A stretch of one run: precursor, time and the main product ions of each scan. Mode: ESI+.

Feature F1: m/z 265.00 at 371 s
strong (>30%): 223.9778 241.9884 256.0042
weak (<5%): 196.9667

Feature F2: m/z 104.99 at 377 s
strong (>30%): 58.0663
medium (5-30%): 60.0819 83.0600 88.0225 88.0768 89.0842
weak (<5%): 61.0294 62.0611

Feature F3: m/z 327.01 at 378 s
strong (>30%): 98.9850 174.9929
medium (5-30%): 251.0014
weak (<5%): 327.0078

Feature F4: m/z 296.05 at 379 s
strong (>30%): 184.0200 240.0825 250.9891
medium (5-30%): 88.0767 269.0354 277.2163
weak (<5%): 59.0502 117.8735 212.8496 261.2892

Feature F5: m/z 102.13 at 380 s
strong (>30%): 102.1285
medium (5-30%): 74.0975
weak (<5%): 56.0506 58.0662 59.0501 60.0454 72.0816 74.0611

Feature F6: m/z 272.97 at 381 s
strong (>30%): 272.9705
medium (5-30%): 203.0336
weak (<5%): 107.9669

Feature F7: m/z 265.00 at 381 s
strong (>30%): 223.9775 241.9882 256.0041
medium (5-30%): 132.1024

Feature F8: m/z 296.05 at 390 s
strong (>30%): 184.0199 240.0825
medium (5-30%): 88.0767 250.9882 269.0355 277.2179
weak (<5%): 56.0509 89.0238 101.0605 115.0569 149.0247 183.2091 218.9315

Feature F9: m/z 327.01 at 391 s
strong (>30%): 98.9850 174.9929
medium (5-30%): 251.0009
weak (<5%): 327.0103

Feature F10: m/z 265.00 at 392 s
strong (>30%): 223.9777 241.9884 256.0041

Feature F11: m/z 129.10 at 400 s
strong (>30%): 87.0674
medium (5-30%): 70.0410 129.1028
weak (<5%): 59.0615 70.0661 88.0765 111.0923

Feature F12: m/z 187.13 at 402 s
strong (>30%): 88.0224 187.1269
medium (5-30%): 83.0864 104.9930
weak (<5%): 105.0488 142.0687

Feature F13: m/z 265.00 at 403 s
strong (>30%): 223.9775 241.9882
medium (5-30%): 256.0036

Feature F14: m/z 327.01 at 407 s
strong (>30%): 98.9850 174.9928
medium (5-30%): 251.0007
weak (<5%): 327.0077

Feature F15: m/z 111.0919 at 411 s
strong (>30%): 95.0612 111.0924
medium (5-30%): 70.0662
weak (<5%): 55.0552 69.0708 70.0410

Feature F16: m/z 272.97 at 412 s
strong (>30%): 272.9705
medium (5-30%): 203.0340
weak (<5%): 72.9720 101.0739 104.9930 107.9678 108.9241 226.9088

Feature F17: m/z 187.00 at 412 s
strong (>30%): 88.0225 104.9931
medium (5-30%): 83.0865
weak (<5%): 105.0489 142.0690

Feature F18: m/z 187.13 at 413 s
strong (>30%): 88.0224 104.9930 187.1269
medium (5-30%): 83.0865
weak (<5%): 142.0688

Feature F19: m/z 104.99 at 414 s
strong (>30%): 58.0663 60.0819
medium (5-30%): 53.0397 88.0766 89.0909

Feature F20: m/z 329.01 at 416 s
strong (>30%): 98.9850 174.9929
medium (5-30%): 104.9932 176.9898 247.0043 251.0013 252.9984
weak (<5%): 329.0056

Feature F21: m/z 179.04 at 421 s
strong (>30%): 138.9932
medium (5-30%): 88.0225
weak (<5%): 120.9832 162.0093

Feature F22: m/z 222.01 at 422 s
strong (>30%): 98.9761 116.9866 134.9971 140.0024 158.0131 180.9793 198.9895
medium (5-30%): 140.0687 149.0236 153.0072 176.0238 177.0551 180.9948
weak (<5%): 89.0610 114.0924 115.0953

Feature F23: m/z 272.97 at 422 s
strong (>30%): 203.0334 272.9704
medium (5-30%): 104.9931 107.9675 231.9224
weak (<5%): 142.0219 186.9953 189.9701 212.8788

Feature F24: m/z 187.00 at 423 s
strong (>30%): 104.9930
medium (5-30%): 88.0225
weak (<5%): 83.0864 142.0689

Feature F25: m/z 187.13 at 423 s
strong (>30%): 104.9931 187.1270
medium (5-30%): 88.0224
weak (<5%): 83.0864 105.9964

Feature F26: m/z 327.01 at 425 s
strong (>30%): 98.9850 174.9928 251.0009
weak (<5%): 104.9933 107.9675 327.0092

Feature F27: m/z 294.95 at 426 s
strong (>30%): 294.9525
medium (5-30%): 184.0199 240.0820
weak (<5%): 58.9156 60.0727 88.0768 107.9672 157.0497 203.0917 227.9237 277.2158

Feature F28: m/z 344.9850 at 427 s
strong (>30%): 104.9931 262.9823
medium (5-30%): 344.9853
weak (<5%): 263.9853

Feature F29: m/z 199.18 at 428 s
strong (>30%): 74.0974 157.9752 175.9858 199.1813
medium (5-30%): 98.9762 100.0765 116.9726 116.9861 131.9961 134.9969 176.9880
weak (<5%): 69.0709 111.1175 152.9701 158.0134 175.9622 176.0241 193.9969

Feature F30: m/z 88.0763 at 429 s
strong (>30%): 88.0766
medium (5-30%): 70.0662 72.0454 72.0818

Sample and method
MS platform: Q Exactive
Study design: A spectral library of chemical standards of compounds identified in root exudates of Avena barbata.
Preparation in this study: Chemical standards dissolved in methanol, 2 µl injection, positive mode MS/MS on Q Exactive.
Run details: material: chemical standards of root exudate compounds; method: positive mode MS/MS, Q Exactive, 2 µl injection; extract: methanol; run type: standard
Dataset: Library of exudate compounds
Keywords: Exudates, compounds, LCMS
